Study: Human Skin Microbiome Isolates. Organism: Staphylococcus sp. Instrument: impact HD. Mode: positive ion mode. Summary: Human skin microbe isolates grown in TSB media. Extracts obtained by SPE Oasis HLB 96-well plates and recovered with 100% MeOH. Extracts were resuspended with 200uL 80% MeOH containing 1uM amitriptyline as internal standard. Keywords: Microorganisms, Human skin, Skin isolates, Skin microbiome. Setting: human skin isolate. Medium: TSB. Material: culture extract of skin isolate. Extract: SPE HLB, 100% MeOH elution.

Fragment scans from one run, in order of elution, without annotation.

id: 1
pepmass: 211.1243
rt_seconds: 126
masses: [70.0268,72.0048,83.9781,86.0612,96.0487,98.0263,104.9801,111.9961,114.0587,114.9663,116.9804,122.9933,126.0476,130.9723,132.9283,132.9797,134.9935,137.0120,137.0420,138.1000,148.9843,153.0407,154.0480,155.0514,155.1278,166.0997,183.1265,211.1235]
heights: [68,9,8,19,8,42,11,11,24,8,10,40,6,9,7,8,29,8,7,62,7,22,100,7,14,9,32,62]

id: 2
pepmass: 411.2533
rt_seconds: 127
masses: [70.0265,72.0416,116.0398,130.9718,171.1247,197.1096,199.1217,213.1036,214.1065]
heights: [10,3,18,3,15,2,3,100,15]

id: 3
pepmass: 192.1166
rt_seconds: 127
masses: [77.0013,79.0177,91.0179,98.9420,103.0216,105.0372,144.0181]
heights: [2,10,4,4,21,100,5]

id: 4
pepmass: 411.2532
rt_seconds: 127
masses: [70.0264,72.0426,116.0398,171.1250,183.1251,213.1035,214.1065]
heights: [13,5,23,13,3,100,14]

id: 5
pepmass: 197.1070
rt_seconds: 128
masses: [70.0264,72.0424,98.0264,98.9427,100.0431,106.9754,111.9513,111.9956,112.0821,116.9535,124.0823,124.9892,125.0422,132.9303,135.0661,137.0447,141.1092,150.9433,152.0798,153.0390,154.0474,155.0514,158.9930,165.0108,169.1096,180.0797,195.0892,197.1061]
heights: [42,16,25,7,9,7,4,4,5,5,45,7,8,17,6,7,10,10,4,16,100,11,6,5,28,4,6,37]

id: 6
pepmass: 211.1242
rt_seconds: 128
masses: [70.0259,72.0052,72.0409,86.0614,92.9839,98.0257,104.9792,110.0364,111.9964,114.0607,116.9804,122.9933,127.0568,130.9722,132.9765,134.9947,137.0437,138.0999,140.1143,153.0366,154.0482,155.0545,155.1283,161.0152,173.0134,183.1259,197.1067,211.1228]
heights: [49,7,5,15,10,62,9,5,5,20,10,36,13,6,7,28,6,65,6,9,100,7,13,11,5,39,9,69]

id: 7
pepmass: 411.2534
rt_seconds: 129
masses: [70.0263,72.0421,116.0395,171.1252,197.1073,199.1216,213.1035,214.1060]
heights: [14,4,22,11,2,2,100,14]

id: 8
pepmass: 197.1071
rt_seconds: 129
masses: [70.0268,72.0405,98.0249,98.9431,98.9676,100.0413,114.9167,116.9571,124.0822,124.9886,125.0863,126.0484,132.9290,135.0673,141.1124,146.9954,150.9408,152.9785,153.0397,153.1108,154.0479,155.0036,155.0564,158.9985,169.1096,180.0762,195.0912,197.1069]
heights: [34,7,34,12,5,6,6,7,49,11,6,6,11,5,13,6,11,5,21,8,100,5,6,5,41,12,6,40]

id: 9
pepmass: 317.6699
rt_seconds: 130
masses: [70.0261,84.0091,84.0446,91.0193,110.0387,119.0176,120.0497,129.0734,130.0221,130.0749,136.0477,137.0507,147.0173,147.0496,153.0753,181.0731,210.1407,227.0847,244.1118,244.1478,245.1088,247.1277,254.1334,255.0980,256.1502,275.1251,292.1502,300.1574]
heights: [25,10,26,10,9,13,7,100,12,7,86,9,12,20,6,6,7,36,44,14,6,9,6,10,17,10,22,28]

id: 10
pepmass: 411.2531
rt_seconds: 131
masses: [70.0265,72.0432,116.0397,117.0439,171.1245,199.1236,213.1034,214.1062]
heights: [13,4,23,2,13,3,100,14]

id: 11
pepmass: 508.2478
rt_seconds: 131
masses: [83.0245,86.0608,110.0393,111.0413,138.0384,156.0513,166.0364,169.1093,181.0860,209.0828,227.0954,228.0978,237.0827,251.1343,254.1344,373.1873,391.2007,392.2031,419.1977,420.1983,437.2067,490.2403,508.2473]
heights: [3,8,100,7,3,6,3,3,5,13,53,6,2,2,3,3,31,9,17,5,6,3,32]

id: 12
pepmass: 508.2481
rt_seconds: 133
masses: [86.0608,93.0106,110.0395,111.0418,138.0376,156.0505,166.0352,169.0367,181.0852,209.0827,210.0852,223.1360,227.0953,228.0985,254.1313,373.1895,391.2007,392.2042,419.1970,420.1990,437.2074,490.2351,508.2482]
heights: [6,3,100,7,5,6,3,2,4,12,2,3,51,7,3,4,32,8,19,5,6,3,38]

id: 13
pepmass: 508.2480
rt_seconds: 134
masses: [86.0608,110.0394,111.0422,120.0497,136.0485,138.0390,156.0512,166.0368,181.0855,209.0826,223.1379,227.0953,228.0976,245.1263,254.1322,373.1886,391.2012,392.2026,419.1971,420.1994,437.2073,490.2354,508.2462]
heights: [7,100,7,2,2,3,6,4,4,11,3,45,6,2,3,2,28,8,16,5,4,2,30]

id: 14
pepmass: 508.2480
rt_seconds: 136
masses: [83.0241,86.0608,110.0393,111.0425,138.0375,156.0514,166.0352,181.0841,209.0833,223.1367,227.0955,228.0988,245.1216,254.1334,373.1895,391.2003,392.2039,419.1972,420.2007,437.2086,508.2483]
heights: [2,8,100,8,4,7,4,4,11,3,46,7,2,3,3,26,7,14,6,5,35]

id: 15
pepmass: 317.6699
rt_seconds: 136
masses: [70.0261,84.0072,84.0448,91.0190,119.0187,120.0499,129.0729,130.0207,130.0569,130.0768,136.0473,137.0504,147.0176,147.0490,147.0859,181.0752,210.1397,227.0868,244.1116,244.1491,245.1137,247.1265,254.1331,255.0959,256.1486,292.1524,300.1573,301.1588]
heights: [26,10,23,14,22,8,97,23,8,7,100,9,9,29,11,9,16,36,48,17,10,8,8,12,21,16,44,8]

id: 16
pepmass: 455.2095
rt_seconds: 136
masses: [70.0258,84.0087,84.0438,86.0608,102.0212,110.0410,120.0506,129.0351,129.0748,130.9731,136.0473,147.0525,148.9846,153.1140,167.0574,167.1314,169.1106,195.0555,197.1065,209.0727,213.0674,215.1193,216.1227,241.0665,244.1124,245.0972,257.0693,292.1141]
heights: [14,7,3,3,3,4,4,3,3,3,2,2,2,2,6,3,10,9,4,2,6,100,17,4,2,4,2,4]

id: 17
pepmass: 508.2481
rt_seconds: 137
masses: [86.0606,93.0103,110.0393,111.0423,136.0470,138.0380,156.0514,166.0369,169.0356,181.0847,209.0830,223.1352,227.0951,228.0977,251.1351,254.1336,373.1883,391.2006,392.2038,419.1960,420.1985,437.2071,490.2350,508.2475]
heights: [9,2,100,8,2,4,5,4,2,4,11,3,48,7,2,3,3,28,7,16,5,4,3,34]

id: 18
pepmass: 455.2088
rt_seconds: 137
masses: [70.0258,84.0085,84.0442,86.0600,102.0217,110.0390,129.0360,129.0729,130.9736,136.0460,147.0493,167.0578,169.1090,181.0738,181.1125,183.1263,195.0543,197.1075,209.0731,209.1086,211.1240,213.0659,215.1193,216.1224,241.0662,245.0974,292.1158]
heights: [14,7,3,5,3,4,3,6,2,2,2,8,13,3,2,2,9,2,3,2,2,5,100,13,3,3,4]

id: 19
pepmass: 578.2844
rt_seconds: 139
masses: [70.0262,120.0180,120.0507,148.0169,155.0557,167.0580,181.0753,185.0696,203.0813,217.1140,226.0993,229.1362,230.1388,245.1112,259.0590,267.1187,268.1142,312.1797,331.1496,332.1150,332.1523,350.1270,358.1686,376.1807,428.2075,429.2108,514.2859,575.2826]
heights: [17,12,24,8,8,8,8,26,16,36,17,100,13,21,11,10,17,24,29,19,8,18,9,26,48,13,14,8]

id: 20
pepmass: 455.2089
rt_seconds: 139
masses: [70.0267,84.0080,86.0598,102.0212,110.0397,116.0422,129.0724,130.9738,147.0493,153.1130,167.0561,169.1096,181.0734,181.1117,183.1275,195.0544,196.0582,209.0714,209.1089,211.1244,213.0664,215.1194,216.1225,241.0643,245.0947]
heights: [16,5,4,2,4,2,7,3,2,2,8,14,4,4,3,9,2,3,3,2,7,100,18,5,3]

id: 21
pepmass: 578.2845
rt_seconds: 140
masses: [70.0264,120.0179,120.0509,148.0161,167.0573,175.0849,181.0744,185.0693,203.0822,217.1135,226.1001,229.1364,230.1399,245.1116,259.0589,267.1184,268.1146,312.1792,331.1503,332.1168,350.1278,358.1696,376.1807,377.1843,428.2075,429.2133,514.2838,515.2889]
heights: [15,13,18,10,9,10,8,31,14,27,12,100,18,14,12,8,19,22,22,17,15,12,28,7,36,11,19,8]

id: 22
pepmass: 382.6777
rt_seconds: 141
masses: [70.0263,84.0084,84.0450,102.0216,120.0500,129.0732,130.0575,147.0859,167.0571,169.1093,178.0269,183.1265,185.0702,189.1009,195.0546,196.0394,197.1070,211.1251,213.0670,217.1141,226.1366,229.1366,244.1483,245.1115,245.1509,259.0586,264.1193,286.1613]
heights: [18,7,9,12,8,19,12,28,50,10,19,22,12,8,32,31,9,15,11,29,17,7,100,10,13,14,12,33]

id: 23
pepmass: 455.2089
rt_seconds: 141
masses: [70.0264,84.0087,86.0614,102.0217,110.0395,129.0362,129.0733,130.0210,136.0504,147.0500,167.0568,169.1090,181.0756,181.1089,183.1247,195.0551,197.1070,209.0727,209.1069,211.1229,213.0648,215.1193,216.1231,241.0653,244.1145,245.0977,247.1098,292.1132]
heights: [14,7,2,2,6,4,6,3,2,2,8,11,4,3,3,9,3,2,3,2,4,100,16,3,2,2,3,2]

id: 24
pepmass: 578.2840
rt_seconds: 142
masses: [70.0264,120.0175,120.0508,148.0160,167.0563,175.0843,181.0737,185.0695,203.0821,217.1125,226.1006,229.1360,230.1392,245.1109,259.0583,267.1179,268.1141,288.0878,312.1797,331.1498,332.1162,350.1268,358.1689,376.1803,377.1832,428.2079,429.2071,514.2837]
heights: [13,11,12,8,8,9,7,30,15,19,12,100,15,11,14,9,16,7,23,18,21,18,10,30,8,28,8,20]

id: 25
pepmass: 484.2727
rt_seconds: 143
masses: [70.0263,86.0607,100.0420,110.0404,115.0550,120.0502,129.0732,130.0210,136.0475,147.0495,148.0527,167.0580,173.0678,185.1436,195.0923,211.1269,213.1397,214.1433,217.1132,226.1022,227.0830,244.1114,244.1479,245.1140,270.1296,341.1710]
heights: [11,8,11,3,2,8,3,9,2,41,3,2,17,2,2,2,24,4,10,2,10,100,6,18,16,11]

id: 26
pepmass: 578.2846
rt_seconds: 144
masses: [70.0262,120.0173,120.0506,167.0573,175.0847,181.0742,185.0700,203.0822,217.1093,226.1000,229.1359,230.1394,245.0798,245.1115,259.0580,267.1174,268.1143,312.1792,331.1494,332.1166,350.1264,358.1683,376.1800,377.1839,428.2075,429.2083,514.2838,515.2828]
heights: [16,12,15,8,9,8,26,16,30,17,100,16,8,19,14,10,18,26,25,22,19,8,31,8,41,12,18,8]

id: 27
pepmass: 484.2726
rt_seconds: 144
masses: [70.0264,86.0607,100.0426,110.0387,120.0502,129.0730,130.0208,136.0477,147.0496,148.0527,173.0685,183.1264,185.1452,195.0927,196.0407,197.1098,211.1251,213.1394,214.1437,217.1135,227.0835,241.1362,244.1119,244.1476,245.1140,246.1210,270.1300,341.1712]
heights: [11,11,11,3,12,6,9,3,45,2,14,5,3,3,3,2,4,25,4,14,10,3,100,7,18,2,11,16]

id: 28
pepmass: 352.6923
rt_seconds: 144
masses: [70.0264,72.0419,84.0090,84.0444,86.0612,107.0165,110.0392,120.0499,129.0730,130.0198,135.0399,136.0455,147.0495,147.0868,181.1105,183.1270,188.0853,195.0918,206.0971,207.1009,217.1227,226.0988,227.0846,244.1118,244.1483,245.1131,254.1347,275.1221]
heights: [9,3,3,11,4,3,8,5,19,3,26,6,8,3,4,3,3,3,100,17,4,4,13,23,6,4,4,3]

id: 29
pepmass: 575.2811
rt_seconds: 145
masses: [70.0265,120.0173,120.0502,181.0741,185.0698,203.0821,215.1190,217.0627,217.1078,226.1003,229.1360,230.0947,231.0984,244.1157,245.1118,259.0597,267.1200,268.1136,312.1792,331.1503,332.1179,350.1272,358.1697,376.1804,428.2073,429.2105,514.2850,575.2811]
heights: [20,13,27,12,28,19,20,11,39,24,100,33,20,10,25,16,10,19,22,38,20,20,11,29,53,13,18,12]

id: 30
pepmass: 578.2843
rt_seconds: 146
masses: [70.0264,120.0501,185.0690,198.1020,203.0839,217.1005,218.1057,226.0998,229.1361,230.1395,235.1010,244.1120,245.1116,266.1091,268.1164,312.1793,314.1578,331.1495,332.1161,332.1512,337.1376,350.1278,363.1674,376.1814,428.2075,429.2101,514.2827,575.2807]
heights: [24,25,22,11,13,100,11,29,63,12,14,10,25,12,10,15,31,37,19,9,10,17,12,21,57,13,14,13]

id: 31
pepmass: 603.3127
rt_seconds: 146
masses: [70.0260,130.0213,136.0473,147.0495,169.1091,197.1075,198.1080,227.0850,233.1105,244.1120,245.1146,261.1069,342.1731,360.1822,407.1847,408.1890,504.2424,603.3127]
heights: [4,3,10,17,13,17,2,4,8,100,16,7,3,4,8,3,5,17]

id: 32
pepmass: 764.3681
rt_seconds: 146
masses: [129.0727,196.0389,213.0666,217.1142,218.1165,226.1364,244.1135,244.1485,245.1106,245.1532,259.0598,277.0706,310.1281,356.1181,374.1290,391.2257,457.2005,475.1952,488.2818,489.2845,493.2080,521.2033,522.2082,682.3561,700.3669,701.3718,746.3586,764.3674]
heights: [6,14,6,31,5,11,5,83,9,10,12,39,5,6,5,7,5,5,42,13,12,13,5,8,36,17,8,100]

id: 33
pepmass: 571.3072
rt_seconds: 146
masses: [70.0264,86.0603,110.0392,120.0501,133.0320,195.0909,197.1069,198.1061,213.0675,215.1194,216.0800,216.1227,217.0609,217.1133,225.1041,226.1009,230.0953,231.0974,234.0918,235.1007,243.1168,244.1154,245.1123,314.1585,329.1700,331.1501,363.1661,428.2069]
heights: [9,3,3,7,7,2,7,2,15,49,2,5,2,12,5,6,100,18,2,4,23,7,8,6,6,12,3,16]

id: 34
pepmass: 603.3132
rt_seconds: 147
masses: [70.0261,130.0214,136.0474,147.0496,169.1095,197.1072,198.1096,227.0842,233.1107,244.1122,245.1149,261.1075,360.1820,407.1844,408.1880,457.2370,504.2408,603.3121]
heights: [5,3,11,19,14,20,3,6,8,100,14,6,5,8,3,2,5,17]

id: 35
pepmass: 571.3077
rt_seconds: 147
masses: [70.0256,86.0606,110.0391,120.0495,129.0734,133.0330,195.0918,197.1065,198.1062,203.0805,213.0674,215.1192,216.0786,216.1220,217.1119,225.1046,226.1010,230.0952,231.0980,235.0989,243.1169,244.1142,245.1111,314.1589,329.1693,331.1497,363.1679,428.2068]
heights: [11,3,3,8,4,8,3,9,4,3,15,45,3,6,17,5,11,100,14,3,22,7,8,5,6,14,4,21]

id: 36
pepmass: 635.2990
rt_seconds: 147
masses: [118.0564,136.0475,137.0504,147.0500,156.1130,181.0741,182.0774,203.0962,209.0719,215.1193,216.1220,227.0832,244.1122,245.1153,258.0934,264.1199,267.1010,275.0884,292.1160,293.1187,326.1590,328.1553,341.1713,342.1735,344.1710,392.1558,421.1646,422.1713]
heights: [9,66,7,7,8,55,7,7,23,86,8,7,53,7,9,8,11,13,61,10,11,9,100,19,12,6,29,8]

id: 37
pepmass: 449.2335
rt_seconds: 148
masses: [70.0262,72.0431,84.0082,84.0451,86.0603,110.0391,120.0513,129.0732,130.0211,136.0471,143.0909,165.0294,166.0317,167.0561,171.0885,173.1048,182.0597,199.0877,201.1027,211.1235,226.1000,233.1099,244.1098,253.1040,263.0920,279.1192,280.1227,281.1249]
heights: [20,5,3,3,6,6,6,7,3,9,15,2,2,3,3,3,4,2,3,2,2,5,2,4,2,100,19,3]

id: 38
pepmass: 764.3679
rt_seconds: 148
masses: [129.0736,185.0691,196.0397,213.0671,217.1136,218.1158,226.1377,244.1124,244.1482,245.1115,245.1507,259.0567,277.0713,310.1262,314.1555,341.1720,488.2831,489.2839,493.2083,521.2064,522.2079,523.2104,682.3433,698.3502,700.3663,701.3680,762.3547,764.3648]
heights: [9,10,12,10,43,12,15,26,100,13,13,16,49,9,24,9,50,9,18,12,8,8,9,12,49,20,20,89]

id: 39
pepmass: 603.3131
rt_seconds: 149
masses: [70.0265,130.0208,136.0475,147.0500,169.1094,197.1072,198.1092,217.0990,227.0843,233.1109,244.1120,245.1148,261.1073,314.1592,342.1707,360.1817,407.1847,408.1880,457.2390,504.2414,603.3118]
heights: [7,4,10,21,15,21,3,4,6,7,100,15,7,3,3,4,9,2,2,4,16]

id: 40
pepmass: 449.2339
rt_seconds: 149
masses: [70.0267,72.0422,84.0443,86.0606,110.0391,120.0503,129.0733,130.0574,136.0477,143.0901,147.0505,156.0509,165.0299,167.0555,171.0894,173.1050,182.0582,183.1245,187.0858,195.0548,201.1019,217.1040,233.1105,235.0980,244.1480,279.1192,280.1222,281.1258]
heights: [25,3,5,4,6,7,5,2,9,16,2,2,2,2,3,3,6,3,3,2,4,2,6,2,3,100,23,3]

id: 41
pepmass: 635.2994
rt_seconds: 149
masses: [70.0265,130.0198,136.0483,147.0499,181.0744,203.0965,209.0713,215.1196,216.1214,217.0988,229.1386,244.1127,244.1486,245.1178,258.0920,267.1011,275.0890,292.1157,293.1170,295.0977,314.1573,326.1586,328.1531,341.1716,342.1732,344.1733,392.1551,421.1644]
heights: [7,4,32,6,22,7,10,36,4,9,5,60,6,6,6,10,7,26,6,6,5,5,10,100,21,4,11,12]

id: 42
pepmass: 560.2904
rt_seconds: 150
masses: [70.0261,84.0446,86.0607,129.0732,140.0433,156.0515,158.0558,168.0418,182.0219,185.0696,199.0865,203.0823,204.0854,217.0990,218.1019,229.1358,231.0794,232.0835,241.1006,244.1130,291.0858,330.1910,333.1002,344.1731]
heights: [7,2,5,5,6,2,9,4,7,3,4,37,5,100,13,11,56,7,6,3,3,5,4,2]

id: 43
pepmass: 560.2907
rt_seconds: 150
masses: [70.0264,86.0607,110.0399,129.0734,130.0212,140.0431,158.0561,168.0411,180.0907,182.0220,183.1261,185.0690,199.0857,203.0822,204.0859,217.0988,218.1029,229.1364,230.1371,231.0790,232.0818,241.1006,244.1133,291.0868,330.1912,333.0996,344.1696,497.2569]
heights: [11,6,3,4,3,7,19,5,3,14,3,4,4,39,5,100,12,20,3,46,7,11,4,5,5,8,3,3]

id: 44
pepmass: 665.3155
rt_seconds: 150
masses: [70.0260,86.0602,136.0478,137.0505,187.0499,201.1027,203.0820,204.0846,207.0922,217.0980,229.0997,230.1024,235.0956,244.1114,261.1064,272.1459,300.1422,301.1449,314.1584,326.1585,350.1236,366.1560,397.1986,417.2034,435.2176,436.2198,463.2112,464.2153]
heights: [5,4,19,2,3,10,100,10,10,8,75,7,3,5,2,3,61,11,12,4,3,9,2,3,18,6,6,2]

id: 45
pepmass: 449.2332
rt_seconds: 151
masses: [70.0263,84.0069,84.0443,86.0607,110.0389,120.0503,129.0731,130.0211,136.0473,143.0912,147.0868,156.0515,167.0573,171.0885,173.1046,175.0622,182.0573,183.0903,187.0862,195.0558,201.1012,217.1112,226.1343,233.1082,235.0919,244.1117,279.1191,280.1212]
heights: [42,7,9,14,13,22,22,6,13,22,5,6,7,8,6,5,5,5,29,5,7,6,7,5,13,6,100,18]

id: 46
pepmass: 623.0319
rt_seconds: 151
masses: [180.0906,217.0988,269.9226,287.9331,289.9297,290.9139,314.1588,329.9486,331.9422,333.9399,351.9491,393.9632,413.9702,415.9653,455.9834,457.9793,475.9888,477.9848,540.0037,541.0047,558.0147,623.0312]
heights: [6,9,4,5,6,4,8,4,12,4,8,22,13,14,20,6,21,36,100,8,33,81]

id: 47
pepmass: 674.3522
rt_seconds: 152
masses: [70.0263,143.0908,147.0497,171.0888,227.0839,233.1105,234.1141,244.1121,245.1150,261.1075,268.1504,407.1855,504.2412,505.2442]
heights: [3,3,12,3,4,14,2,100,13,8,5,5,18,6]

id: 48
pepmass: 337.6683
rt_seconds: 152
masses: [70.0263,72.0426,84.0086,115.0552,130.0210,136.0475,137.0506,143.0906,144.0937,147.0497,148.0524,171.0888,227.0838,228.0868,233.1105,234.1135,244.1121,245.1148,261.1075,262.1118,268.1503]
heights: [20,14,3,3,27,20,2,64,5,52,3,9,21,2,44,7,100,11,14,3,2]

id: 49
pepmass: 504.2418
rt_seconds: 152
masses: [70.0264,84.0087,84.0446,86.0603,101.0376,102.0209,110.0398,120.0506,126.0613,129.0728,130.0208,136.0474,147.0497,147.0856,156.1151,197.1081,203.0813,217.0987,227.0857,233.1099,234.1135,235.0983,239.1565,244.1117,245.1141,261.1088,407.1888,502.2746]
heights: [15,3,5,7,3,3,7,5,3,7,12,9,37,3,3,5,4,3,10,22,4,4,5,100,16,5,4,3]

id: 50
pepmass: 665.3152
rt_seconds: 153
masses: [86.0609,110.0390,136.0468,147.0500,201.1019,203.0820,204.0836,217.0635,217.0992,229.1001,230.1024,231.0797,233.1144,235.0997,244.1117,245.0590,253.1132,300.1429,301.1429,314.1593,315.1593,346.1158,435.2227,605.2939,634.3323,662.3284,662.8212,663.3268]
heights: [8,12,19,13,15,100,10,10,26,65,10,10,10,14,54,9,9,53,9,46,13,10,11,8,15,21,10,18]

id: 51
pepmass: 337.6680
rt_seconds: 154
masses: [70.0263,72.0424,84.0081,115.0551,130.0207,136.0476,143.0905,144.0938,147.0497,148.0531,171.0885,197.1074,227.0838,228.0865,233.1103,234.1136,244.1118,245.1150,261.1073,262.1097,268.1500]
heights: [24,15,5,4,29,19,69,6,55,4,10,2,22,3,47,7,100,13,15,2,2]
